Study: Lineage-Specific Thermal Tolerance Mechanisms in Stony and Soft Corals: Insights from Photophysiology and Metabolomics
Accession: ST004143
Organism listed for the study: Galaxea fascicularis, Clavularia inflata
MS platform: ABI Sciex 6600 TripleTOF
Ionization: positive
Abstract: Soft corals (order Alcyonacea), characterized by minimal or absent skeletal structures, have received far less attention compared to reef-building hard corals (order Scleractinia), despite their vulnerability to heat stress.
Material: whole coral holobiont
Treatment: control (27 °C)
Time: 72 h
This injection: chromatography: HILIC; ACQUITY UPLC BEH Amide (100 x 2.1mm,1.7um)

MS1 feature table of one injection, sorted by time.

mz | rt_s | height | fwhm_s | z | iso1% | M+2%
493.280 | 114 | 3.9e6 | 7 | 1 | 35 | -
88.954 | 114 | 3.2e6 | 13 | - | - | -
96.081 | 114 | 2.6e6 | 75 | - | - | -
213.164 | 114 | 2.4e6 | 7 | - | - | -
277.227 | 114 | 2.1e6 | 6 | - | - | -
131.086 | 114 | 1.9e6 | 11 | - | - | -
604.478 | 114 | 1.8e6 | 6 | - | - | -
191.154 | 114 | 1.6e6 | 29 | - | - | -
282.119 | 114 | 1.5e6 | 5 | - | - | -
187.148 | 114 | 1.5e6 | 7 | - | - | -
555.329 | 114 | 1.5e6 | 6 | - | - | -
85.180 | 114 | 1.4e6 | 5 | - | - | -
511.290 | 114 | 1.3e6 | 5 | - | - | -
938.586 | 114 | 1.3e6 | 5 | - | - | -
507.258 | 114 | 1.2e6 | 5 | - | - | -
227.104 | 114 | 1.2e6 | 14 | - | - | -
554.333 | 114 | 1.2e6 | 3 | - | - | -
339.192 | 114 | 1.1e6 | 5 | - | - | -
604.566 | 114 | 1.3e7 | 7 | 1 | 44 | 10
586.556 | 114 | 9.1e6 | 7 | 1 | 44 | -
89.068 | 114 | 7.6e6 | 15 | - | - | -
626.461 | 114 | 4.7e6 | 5 | - | - | -
241.195 | 114 | 3.6e6 | 6 | - | - | -
86.957 | 114 | 2.5e6 | 32 | - | - | -
590.463 | 114 | 2.3e6 | 7 | - | - | -
276.268 | 114 | 2.3e6 | 9 | - | - | -
85.399 | 114 | 2.3e6 | 15 | - | - | -
600.571 | 114 | 2.0e6 | 5 | - | - | -
89.179 | 114 | 1.9e6 | 16 | - | - | -
520.363 | 114 | 1.8e6 | 16 | - | - | -
152.118 | 114 | 1.7e6 | 67 | - | - | -
792.590 | 114 | 1.7e6 | 34 | - | - | -
591.554 | 114 | 1.5e6 | 7 | - | - | -
261.221 | 114 | 1.5e6 | 8 | - | - | -
154.061 | 114 | 1.3e6 | 21 | - | - | -
345.206 | 115 | 3.8e6 | 7 | - | - | -
780.590 | 115 | 3.4e6 | 28 | - | - | -
177.114 | 115 | 3.2e6 | 65 | - | - | -
618.581 | 115 | 2.9e6 | 6 | - | - | -
151.098 | 115 | 2.6e6 | 5 | - | - | -
470.326 | 115 | 1.8e6 | 5 | - | - | -
572.540 | 115 | 1.7e6 | 8 | - | - | -
817.600 | 115 | 1.6e6 | 30 | - | - | -
825.655 | 115 | 1.5e6 | 11 | - | - | -
674.268 | 115 | 1.4e6 | 23 | - | - | -
216.124 | 115 | 1.4e6 | 40 | - | - | -
474.358 | 115 | 1.2e6 | 4 | - | - | -
239.104 | 115 | 1.1e6 | 7 | - | - | -
612.445 | 116 | 3.8e6 | 6 | 1 | 43 | -
809.625 | 116 | 3.4e6 | 31 | - | - | -
187.098 | 116 | 2.9e6 | 81 | - | - | -
614.403 | 116 | 2.5e6 | 8 | - | - | -
160.097 | 116 | 1.9e6 | 28 | - | - | -
640.236 | 116 | 1.7e6 | 5 | - | - | -
673.234 | 116 | 1.5e6 | 13 | - | - | -
87.068 | 116 | 1.4e6 | 28 | - | - | -
177.089 | 116 | 1.4e6 | 37 | - | - | -
132.102 | 116 | 1.3e6 | 15 | - | - | -
86.060 | 116 | 1.3e6 | 50 | - | - | -
85.511 | 116 | 1.2e6 | 17 | - | - | -
772.615 | 116 | 1.2e6 | 9 | - | - | -
228.124 | 116 | 1.2e6 | 20 | - | - | -
81.070 | 116 | 1.1e6 | 11 | - | - | -
587.174 | 116 | 1.1e6 | 5 | - | - | -
803.614 | 116 | 1.4e7 | 17 | 1 | 23 | -
810.598 | 116 | 1.3e7 | 14 | 1 | 62 | -
752.603 | 116 | 7.7e6 | 9 | 1 | 44 | -
175.050 | 116 | 5.9e6 | 42 | - | - | -
149.082 | 116 | 4.4e6 | 84 | - | - | -
827.596 | 116 | 4.1e6 | 12 | - | - | -
965.662 | 116 | 3.0e6 | 10 | - | - | -
214.109 | 116 | 2.1e6 | 89 | - | - | -
178.134 | 116 | 1.4e6 | 62 | - | - | -
238.108 | 116 | 1.4e6 | 7 | - | - | -
179.093 | 116 | 1.1e6 | 5 | - | - | -
993.693 | 117 | 1.1e7 | 11 | 1 | 71 | -
796.584 | 117 | 4.5e6 | 10 | - | - | -
84.081 | 117 | 3.7e6 | 13 | - | - | -
773.575 | 117 | 2.6e6 | 14 | 1 | 78 | -
339.253 | 117 | 2.3e6 | 3 | - | - | -
980.682 | 117 | 2.2e6 | 10 | - | - | -
323.149 | 117 | 2.0e6 | 9 | - | - | -
798.591 | 117 | 1.9e6 | 8 | 1 | 68 | -
913.734 | 117 | 1.5e6 | 11 | 1 | 77 | -
88.737 | 117 | 1.4e6 | 36 | - | - | -
138.058 | 117 | 1.3e6 | 3 | - | - | -
120.129 | 117 | 1.2e6 | 5 | - | - | -
201.078 | 118 | 6.9e6 | 9 | - | - | -
498.380 | 118 | 4.7e6 | 11 | 1 | 36 | -
786.589 | 118 | 3.7e6 | 13 | 1 | 72 | -
177.066 | 118 | 2.9e6 | 24 | - | - | -
590.550 | 118 | 2.8e6 | 7 | - | - | -
238.033 | 118 | 2.8e6 | 8 | - | - | -
587.229 | 118 | 2.7e6 | 11 | 1 | 55 | -
476.306 | 118 | 2.4e6 | 8 | - | - | -
773.519 | 118 | 2.3e6 | 5 | - | - | -
942.552 | 118 | 1.6e6 | 13 | - | - | -
737.336 | 118 | 1.4e6 | 59 | - | - | -
205.084 | 118 | 1.3e6 | 7 | - | - | -
277.103 | 118 | 1.2e6 | 3 | - | - | -
